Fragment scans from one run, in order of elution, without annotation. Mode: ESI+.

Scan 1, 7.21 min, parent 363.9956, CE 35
>50%: 320.0183. 10-50%: 256.0594,273.9841,304.0740,346.0592,347.2206. <10%: 230.2117,302.1626,318.0423,355.1431.

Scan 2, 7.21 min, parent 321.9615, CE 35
>50%: 277.9687.

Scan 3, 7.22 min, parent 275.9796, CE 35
>50%: 204.0497,229.9885. 10-50%: 186.0045,231.9990,257.7647. <10%: 213.9922,247.2985,248.1058,260.7572,266.8272.

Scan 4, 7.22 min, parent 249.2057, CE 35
>50%: 173.0097. 10-50%: 115.0195,117.1071,231.0364. <10%: 101.0546,174.9712,187.1285,193.1958,203.1108,205.1387.

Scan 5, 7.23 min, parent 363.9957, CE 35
>50%: 320.0856,346.1308. 10-50%: 230.1126,273.9573,303.9223,318.1179,319.3425,334.0504,335.7289,347.0713.

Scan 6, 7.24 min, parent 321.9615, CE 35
>50%: 277.9749.

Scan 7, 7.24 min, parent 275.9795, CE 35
>50%: 203.9437. 10-50%: 185.9461,203.0263,229.9953,231.9899,257.9289. <10%: 146.8322,213.9479,247.9759,257.2570.

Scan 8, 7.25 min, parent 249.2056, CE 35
>50%: 173.0283. 10-50%: 114.9901,117.0934,231.0193. <10%: 86.1141,101.0424,175.0032,203.0444,205.1156,221.0220.

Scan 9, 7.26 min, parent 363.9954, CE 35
>50%: 274.0299,319.9376,346.0257. 10-50%: 229.9004,304.0073,318.0284,329.2087,347.1415. <10%: 301.9594,350.1320.

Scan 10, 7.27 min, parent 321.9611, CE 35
>50%: 277.9800.

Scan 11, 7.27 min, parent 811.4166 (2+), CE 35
>50%: 736.5712. 10-50%: 666.0341,679.8094,680.4977,722.6482,737.5906,788.6711,1164.5547. <10%: 787.8270,1165.5308.

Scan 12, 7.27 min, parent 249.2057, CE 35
>50%: 173.0307. 10-50%: 114.9870,117.0221. <10%: 101.0699,175.1189,205.1280,231.1083.

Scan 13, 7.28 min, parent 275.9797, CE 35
>50%: 204.0302. 10-50%: 203.0710,229.9632,231.8579,258.1106. <10%: 186.0349,214.0565,234.9887,247.2737,248.0594.

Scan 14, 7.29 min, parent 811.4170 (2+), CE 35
>50%: 736.5757. 10-50%: 666.0670,679.8582,680.5688,722.6525,737.4912,788.0574,1164.5017,1165.5599. <10%: 793.1192.

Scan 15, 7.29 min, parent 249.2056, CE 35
>50%: 173.0071. 10-50%: 115.0573,117.1311. <10%: 101.0388,175.0702,205.0131,230.9585.

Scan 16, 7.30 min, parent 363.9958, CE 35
>50%: 319.9554. 10-50%: 274.0725,301.8876,303.9486,317.8670,319.3127,328.3438,333.9778,346.2046,347.1990.

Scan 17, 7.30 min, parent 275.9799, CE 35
>50%: 203.9656. 10-50%: 185.9766,229.9600,258.0201. <10%: 213.9269,232.0161,235.0567,245.9194,248.0202,257.1533.

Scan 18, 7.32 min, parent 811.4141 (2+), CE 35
>50%: 736.5813. 10-50%: 666.0537,680.1106,737.5118,788.1778,1164.5214,1165.4866. <10%: 681.0045,722.3799,793.2748.

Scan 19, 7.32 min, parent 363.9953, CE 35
>50%: 320.0337. 10-50%: 140.1235,256.0450,273.9671,302.0450,303.9417,322.7460,345.7921. <10%: 195.1917,334.1302.

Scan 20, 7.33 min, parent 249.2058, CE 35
>50%: 173.0467. 10-50%: 115.0535,116.9871,231.0029. <10%: 101.1295,175.0482,191.0047,205.0335.

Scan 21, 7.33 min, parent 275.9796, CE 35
>50%: 204.0424. 10-50%: 229.9365,257.9880. <10%: 185.9904,232.0513,234.9505,240.0075,247.9290,248.9349,261.1372.

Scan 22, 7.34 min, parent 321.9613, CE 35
>50%: 277.9275. <10%: 259.9805.

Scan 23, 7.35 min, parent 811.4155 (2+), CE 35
>50%: 736.6273. 10-50%: 679.8874,680.5464,737.5552,788.1821,1164.5549. <10%: 665.8751,722.3844,1065.5872,1165.5613.

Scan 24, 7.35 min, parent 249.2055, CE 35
>50%: 173.1095. 10-50%: 115.0637,117.1117. <10%: 101.0836,175.0423,205.0534,231.0071.

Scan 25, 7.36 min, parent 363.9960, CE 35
>50%: 274.0494,317.7916,320.1095,346.0975. 10-50%: 301.9915,303.9998,316.0899,319.3768,323.2230,345.2957.

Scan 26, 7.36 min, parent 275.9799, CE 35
>50%: 204.1126. 10-50%: 229.9237,247.9514,257.9779. <10%: 186.0399,189.0359,212.1754,213.9793,232.1454,257.2976.

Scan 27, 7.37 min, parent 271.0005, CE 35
>50%: 229.9161,253.1575. 10-50%: 136.0753,147.1464,170.8361,175.1809,225.2495,227.1503,229.2116,235.0926.

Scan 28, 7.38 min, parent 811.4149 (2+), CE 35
>50%: 736.6149. 10-50%: 680.1306,722.6385,737.4830,788.1330,1164.5311. <10%: 666.0853,789.0875,1065.4988,1165.5806.

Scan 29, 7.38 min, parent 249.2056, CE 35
>50%: 173.1441. 10-50%: 117.0792. <10%: 101.0699,175.0680,205.1168,220.7751,231.1173.

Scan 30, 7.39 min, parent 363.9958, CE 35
>50%: 320.0861. 10-50%: 171.2129,185.1845,230.0589,242.0837,273.9718,303.9704,305.0266,317.9420,346.3104.

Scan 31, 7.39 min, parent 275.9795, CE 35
>50%: 203.9584. 10-50%: 203.2479,229.8863,231.8285,257.2783,258.0847. <10%: 186.0016,212.0590,213.9104,235.1617.

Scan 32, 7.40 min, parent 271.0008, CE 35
>50%: 253.1853. 10-50%: 147.0933,198.9093,211.1470,224.9730,227.0079,229.2890,230.0111,235.1743. <10%: 136.0869.

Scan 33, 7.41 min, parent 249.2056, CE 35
>50%: 173.0708. 10-50%: 115.0202,117.1212. <10%: 101.0486,175.0674,205.0312,221.0015,230.9830.

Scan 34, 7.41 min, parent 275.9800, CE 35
>50%: 203.8468. 10-50%: 229.9143,257.9690. <10%: 186.0119,201.2152,214.0644,231.9158,233.2012,235.0020,257.1816.

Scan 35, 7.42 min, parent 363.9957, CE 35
>50%: 274.0178,317.9350,320.0959,346.1008. 10-50%: 276.8822,301.9695,303.9650,331.2009,345.3344,348.0135.

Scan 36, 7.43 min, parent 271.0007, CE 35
>50%: 229.9394,253.1198. 10-50%: 147.1327,198.9152,211.0893,225.1572,227.1243,235.1256,239.1158,243.1195.

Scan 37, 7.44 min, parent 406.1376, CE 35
>50%: 290.0675,316.0464,359.8895,387.6789. 10-50%: 308.0730,331.7382,345.1833,363.1154,366.3253,398.0856.

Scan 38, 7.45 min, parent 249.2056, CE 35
>50%: 173.0378. 10-50%: 115.0400,116.9988. <10%: 101.0910,159.0297,205.1566,230.8896.

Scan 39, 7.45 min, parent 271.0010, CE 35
>50%: 229.0119,229.9960,253.0943. 10-50%: 211.0768,215.2436,225.1498,226.2049,227.1997,247.9047,252.2728.

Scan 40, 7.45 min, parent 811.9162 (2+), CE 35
>50%: 736.8432. 10-50%: 680.2824,681.0205,722.8617,737.5877,788.5272,1165.5676. <10%: 666.3677,794.0482,1066.5171.

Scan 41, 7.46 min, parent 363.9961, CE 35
>50%: 273.9323,317.8157,319.9951,345.8602. 10-50%: 229.0451,291.1097,291.8450,307.2443,332.0440,347.2745.

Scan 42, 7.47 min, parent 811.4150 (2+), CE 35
>50%: 736.6046. 10-50%: 666.0539,679.8439,680.4442,737.4730,788.1147,1164.5916,1165.6052. <10%: 681.0754,1065.5171.

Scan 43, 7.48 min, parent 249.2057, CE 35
>50%: 173.0290. 10-50%: 115.1019,117.1228. <10%: 101.0279,174.9897,205.0477,230.9542.

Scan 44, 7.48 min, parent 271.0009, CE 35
>50%: 230.0700,253.1146. 10-50%: 136.0865,147.1092,158.1968,211.0573,224.9171,227.0185,241.0978,252.1187.

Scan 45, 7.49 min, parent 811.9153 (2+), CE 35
>50%: 737.1293. 10-50%: 666.2447,680.5042,723.0292,736.4354,788.5334,1165.5283. <10%: 679.8754,794.0416,802.1205.

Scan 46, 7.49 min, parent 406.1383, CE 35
>50%: 289.9290,316.1790,318.8205,344.1837,356.1389,359.7461,361.9244,365.1203,387.7921,390.9273.

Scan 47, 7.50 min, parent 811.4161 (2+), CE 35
>50%: 736.5879. 10-50%: 680.0927,737.5151,788.0973,1164.5178. <10%: 666.5753,680.9985,723.0425,793.6944,1165.5815.

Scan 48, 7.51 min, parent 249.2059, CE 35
>50%: 173.0364. 10-50%: 115.0249,117.0612. <10%: 100.9711,175.1583,205.0155,230.9032.

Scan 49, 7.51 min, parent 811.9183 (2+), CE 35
>50%: 680.4249,736.8280. 10-50%: 666.2300,722.8624,737.6191,788.6043,1165.5510. <10%: 794.0723,802.2269,1164.6630.

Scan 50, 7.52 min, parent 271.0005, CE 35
>50%: 229.1848,230.0170,253.1842. 10-50%: 147.1159,211.1137,225.2302,226.9454,238.9856,241.0444,242.8650.

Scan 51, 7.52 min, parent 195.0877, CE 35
>50%: 138.0203. <10%: 133.0917,177.0997.

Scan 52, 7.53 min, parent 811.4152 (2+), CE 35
>50%: 736.5652. 10-50%: 680.1086,722.6333,737.5814,788.0811,1164.5142,1165.4923. <10%: 666.5252,681.0115,801.7612.

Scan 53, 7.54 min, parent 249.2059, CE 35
>50%: 173.0001. 10-50%: 115.0001,117.0203. <10%: 101.1353,133.0172,175.0325,192.9944,205.0774,230.9290.

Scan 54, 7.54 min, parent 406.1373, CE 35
>50%: 290.1589,315.8730,340.3217,349.4017,359.9869,361.9984,384.3250,387.4170,388.1310. 10-50%: 148.9962.

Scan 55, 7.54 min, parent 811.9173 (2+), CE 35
>50%: 680.3028,736.7918. 10-50%: 666.2451,681.0868,722.9812,737.6273,788.3766,789.1415,1165.5854. <10%: 802.2068.

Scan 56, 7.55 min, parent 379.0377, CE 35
>50%: 310.9626. 10-50%: 309.9645.

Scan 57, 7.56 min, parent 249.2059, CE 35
>50%: 173.1798. 10-50%: 115.1527,116.9864. <10%: 101.0852,175.0063,205.1085,230.9457.

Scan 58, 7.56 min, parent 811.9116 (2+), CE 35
>50%: 680.2646,736.7977. 10-50%: 666.2829,681.1064,722.8553,737.5095,788.5800,1165.5791,1222.6201. <10%: 793.7883.

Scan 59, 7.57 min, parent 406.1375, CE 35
>50%: 308.0039,316.0406,362.9496,382.8800,391.1217,395.9829. 10-50%: 290.3024,360.1203,365.2135,384.7433.

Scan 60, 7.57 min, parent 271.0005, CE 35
>50%: 147.1261,229.9412,253.0803. 10-50%: 199.2345,211.1114,224.9859,227.0232,229.0730,250.7301,252.1703.

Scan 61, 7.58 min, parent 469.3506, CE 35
>50%: 335.0538. 10-50%: 277.1274,290.8927,323.0669,362.8662,370.9791,380.0644,423.0036,451.0647,452.8255.

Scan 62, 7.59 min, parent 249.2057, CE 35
>50%: 172.9695. 10-50%: 115.0908. <10%: 100.9585,175.1037,203.0379,205.0370,231.0492.

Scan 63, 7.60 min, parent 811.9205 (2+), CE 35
>50%: 736.8481. 10-50%: 666.2283,680.3139,681.0715,722.8947,737.5646,788.5131,793.7101,1165.5574. <10%: 802.2828.

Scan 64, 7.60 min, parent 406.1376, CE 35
>50%: 355.9705,359.9727,361.0478,397.2679. 10-50%: 271.0677,272.2323,289.7294,325.8533,362.8691,391.3100.

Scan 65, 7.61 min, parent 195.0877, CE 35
>50%: 138.1648. <10%: 177.1450.

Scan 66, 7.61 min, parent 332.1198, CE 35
>50%: 286.1211,288.0007,314.1847. 10-50%: 226.0775,240.0142,242.0052,287.2170,289.7818,290.9679,316.8026.

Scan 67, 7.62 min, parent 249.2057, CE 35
>50%: 173.0158. 10-50%: 114.9577,117.1175. <10%: 101.0990,158.9658,175.1142,193.0399,205.0369,221.0180,231.0515.

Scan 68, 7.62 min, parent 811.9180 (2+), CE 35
>50%: 736.8585. 10-50%: 666.2514,680.0014,680.6161,723.0027,737.5825,788.4967,1165.5575. <10%: 793.6751,1222.5507.

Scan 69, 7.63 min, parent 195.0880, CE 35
>50%: 138.1518. <10%: 176.9338.

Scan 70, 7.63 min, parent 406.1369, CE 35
>50%: 315.8481,318.0879,343.3489,360.1987,387.9975. 10-50%: 207.1098,273.9010,322.0670,361.6691,364.8230.

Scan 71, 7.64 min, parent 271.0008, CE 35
>50%: 230.0157,253.0919. 10-50%: 147.1104,211.1249,224.9291,226.0367,227.1373,229.2558,252.2147,255.0442.

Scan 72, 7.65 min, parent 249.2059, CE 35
>50%: 173.0539. 10-50%: 115.0898,117.0592. <10%: 101.0098,175.1241,203.1148,205.0514,220.8769,231.1833.

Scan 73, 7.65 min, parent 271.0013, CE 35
>50%: 230.1115,253.1031. 10-50%: 147.0769,183.8338,211.0962,227.0773,229.2199,239.0969,252.3197,262.0375.

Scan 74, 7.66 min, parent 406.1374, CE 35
>50%: 308.0988,387.9535. 10-50%: 270.9462,315.9153,365.1610,374.0284,380.8854,389.7064,390.4030,396.7015.

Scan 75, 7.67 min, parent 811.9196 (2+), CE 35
>50%: 736.7969. 10-50%: 666.2015,680.2906,681.0407,722.9966,737.5273,788.5494,794.1113,1165.5570. <10%: 1222.5715.

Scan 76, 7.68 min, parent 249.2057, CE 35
>50%: 173.0187. 10-50%: 114.9951,117.1239. <10%: 101.0580,205.0946,230.8341.

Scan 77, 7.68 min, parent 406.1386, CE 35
>50%: 361.4165,387.8423. 10-50%: 271.1951,289.9542,308.0801,315.7242,359.0739,360.0713,362.1388,390.2386.

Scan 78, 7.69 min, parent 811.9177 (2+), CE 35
>50%: 680.3171,736.8151. 10-50%: 666.3015,681.0986,723.0302,737.5410,788.5891,1165.5901. <10%: 802.3712,1164.7527.

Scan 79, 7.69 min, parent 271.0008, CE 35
>50%: 229.9909,253.1043. 10-50%: 147.1906,197.0999,211.2040,225.1760,226.9675,229.1823,235.2522,252.0503.

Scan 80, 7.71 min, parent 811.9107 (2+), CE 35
>50%: 736.8576. 10-50%: 666.2390,680.2496,681.0610,737.5742,788.5317,802.1385,1165.5651. <10%: 722.8308,1164.5221.

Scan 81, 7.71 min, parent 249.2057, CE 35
>50%: 173.1710. 10-50%: 115.0197,117.0331. <10%: 133.0407,174.9262,189.0394,193.1831,203.0481,205.0088,230.9815.

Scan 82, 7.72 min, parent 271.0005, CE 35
>50%: 230.0977,253.2403. 10-50%: 211.2015,214.8808,225.1066,226.9290,239.1181,243.1340,247.9070,261.8417.

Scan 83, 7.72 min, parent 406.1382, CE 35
>50%: 316.0693,359.9494,387.9589. 10-50%: 339.0931,361.7407,363.8097,364.9284,389.7302,397.0247,400.2409.

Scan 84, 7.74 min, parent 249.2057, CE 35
>50%: 173.0498. 10-50%: 115.0166,117.0912. <10%: 100.9920,175.0234,193.1739,203.1093,205.0821,231.0334.

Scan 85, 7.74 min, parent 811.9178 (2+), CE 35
>50%: 736.8635. 10-50%: 666.2601,680.2677,681.0641,737.5554,788.5345,793.9032,1165.5620. <10%: 722.8470,1066.5596.

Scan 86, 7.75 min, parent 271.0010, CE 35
>50%: 230.0130,253.1490. 10-50%: 147.1270,173.1532,201.1385,211.2172,224.9478,227.1304,252.2740,255.0556.

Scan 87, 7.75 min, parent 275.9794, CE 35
>50%: 229.9792,258.0352. 10-50%: 186.0964,204.0304,214.0717,217.2468,233.0231,239.9373,248.0919,260.8701.

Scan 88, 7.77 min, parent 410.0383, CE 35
>50%: 342.0920,394.9816. 10-50%: 363.8740,366.1995,391.8625. <10%: 311.7979,337.7422,380.0066,382.2669,392.8722.

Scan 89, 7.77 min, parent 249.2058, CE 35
>50%: 173.0446. 10-50%: 114.9927,117.0969,231.0549. <10%: 159.1158,175.0697,186.9685,203.0291,205.0301.

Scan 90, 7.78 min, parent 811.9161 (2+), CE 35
>50%: 737.1201. 10-50%: 666.2723,680.2430,681.0488,736.3093,788.4696,1165.5793. <10%: 722.8181,793.7132,802.1132.

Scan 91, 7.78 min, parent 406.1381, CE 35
>50%: 359.9304,361.3559,392.4776. 10-50%: 270.9184,272.1572,334.1810,363.7536,370.0031,388.0614,390.8751.

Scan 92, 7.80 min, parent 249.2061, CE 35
>50%: 173.0412. 10-50%: 115.0734,117.0856,231.0179. <10%: 101.0218,175.1983,203.0419,205.0359.

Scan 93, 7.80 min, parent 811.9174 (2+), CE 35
>50%: 680.4308,736.7958. 10-50%: 666.3188,723.1381,737.5264,788.4960,1165.5319. <10%: 1066.5256,1164.5668,1166.5826.

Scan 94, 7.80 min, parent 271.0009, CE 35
>50%: 230.0991,253.1999. 10-50%: 173.1543,187.0851,211.2259,215.0858,225.0198,227.0704,228.0875,255.0474.

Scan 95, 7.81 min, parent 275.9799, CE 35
>50%: 230.1011,258.0034. 10-50%: 185.9391,203.1649,203.9596,214.1628,231.9787,247.9969,257.1992,259.9093.

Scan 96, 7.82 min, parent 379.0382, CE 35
>50%: 310.9990. 10-50%: 309.9893.

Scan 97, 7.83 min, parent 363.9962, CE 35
>50%: 274.0787,302.0295,317.7897,319.9139,345.9317,348.8939. 10-50%: 304.0375,308.0701,348.1277,355.4051.

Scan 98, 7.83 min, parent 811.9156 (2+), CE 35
>50%: 736.8221. 10-50%: 666.2501,679.9993,680.6131,722.9150,737.5052,788.6234,1165.5591. <10%: 1066.5287,1164.6538.

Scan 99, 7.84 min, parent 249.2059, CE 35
>50%: 172.9880. 10-50%: 115.0417,117.0859,231.0155. <10%: 101.0028,133.0233,175.1089,205.0788,220.8557.

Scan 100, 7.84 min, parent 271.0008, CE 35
>50%: 230.1029,253.1793. 10-50%: 147.1205,169.1918,173.0605,211.1793,226.0686,227.0897,243.1601,254.9237.

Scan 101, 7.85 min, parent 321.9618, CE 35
>50%: 277.9917.

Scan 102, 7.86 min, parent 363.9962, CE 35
>50%: 274.0779,304.0378,317.9804,319.2945,320.0961,345.2826,346.1895. 10-50%: 291.9394,302.2331,332.1762.

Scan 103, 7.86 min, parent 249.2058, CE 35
>50%: 173.0467. 10-50%: 114.9925,117.0207,231.1708. <10%: 101.0356,175.1049,187.0645,203.0510,205.0043,221.0441.

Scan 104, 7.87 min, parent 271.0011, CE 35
>50%: 229.9918,253.1066. 10-50%: 147.1817,173.1082,211.2007,215.0589,227.0485,242.9095,254.7381,261.9564.

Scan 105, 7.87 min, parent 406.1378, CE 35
>50%: 223.2057,250.9278,325.3633,359.9821,387.1480. 10-50%: 278.0850,288.3238,290.1468,304.2632,389.1917.

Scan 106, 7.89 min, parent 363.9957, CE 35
>50%: 273.9551,319.8691,346.0484. 10-50%: 278.2372,314.9622,317.6825,322.9188,333.9589,345.2453,348.2556.

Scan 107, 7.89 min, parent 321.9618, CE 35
>50%: 277.9504. <10%: 260.0504.

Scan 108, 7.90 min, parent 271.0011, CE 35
>50%: 230.0119,253.2343. 10-50%: 173.2236,211.2284,215.2120,225.0257,227.1090,229.1493,243.1748,248.1393.

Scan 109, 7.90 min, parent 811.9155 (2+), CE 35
>50%: 736.8135. 10-50%: 679.8696,680.5031,722.8298,737.5261,788.5369,793.9811,802.2244,1165.5485. <10%: 666.2676.

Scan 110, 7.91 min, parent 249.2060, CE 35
>50%: 173.1937. 10-50%: 115.1568,117.0624,231.0437. <10%: 175.0019,202.9241,205.0734.

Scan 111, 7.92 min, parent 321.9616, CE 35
>50%: 277.9709. <10%: 259.7742.

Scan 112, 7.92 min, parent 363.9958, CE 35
>50%: 320.0439,345.7434. 10-50%: 274.0827,302.1168,304.0120,304.9864,317.7642,319.1914,333.7673,348.9160.

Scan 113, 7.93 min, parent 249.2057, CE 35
>50%: 173.0395. 10-50%: 114.9541,117.0617,205.1902,230.9524. <10%: 101.0010,175.0558,187.0716,202.9926,206.1191.

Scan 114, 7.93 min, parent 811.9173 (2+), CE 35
>50%: 737.0043. 10-50%: 666.2847,680.2231,681.0832,737.9490,788.3585,1165.6001. <10%: 722.8393,789.0182,802.2321.

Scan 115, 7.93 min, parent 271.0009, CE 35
>50%: 230.1058,253.2167. 10-50%: 157.1158,197.0785,211.2167,225.0572,227.0418,229.1215,252.2961,254.9743.

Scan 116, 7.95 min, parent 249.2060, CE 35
>50%: 173.0081. 10-50%: 115.1327,117.1486. <10%: 101.0492,175.0381,186.9062,203.0429,205.0065,230.9435.

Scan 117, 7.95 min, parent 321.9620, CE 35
>50%: 277.9991.

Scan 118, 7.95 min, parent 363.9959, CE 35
>50%: 320.0547,346.1139. 10-50%: 187.1792,273.8770,301.8073,303.7944,317.9533,328.1284,340.9150,345.4142.

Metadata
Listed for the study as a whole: Allium tuberosum, Allium fistulosum x Allium tuberosum, Allium fistulosum, blank sample
Mass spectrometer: LTQ-FT (Thermo Fisher Scientific)
Run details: cultivar: Nissatonegi; tissue: leaf; organism: Allium fistulosum
Project: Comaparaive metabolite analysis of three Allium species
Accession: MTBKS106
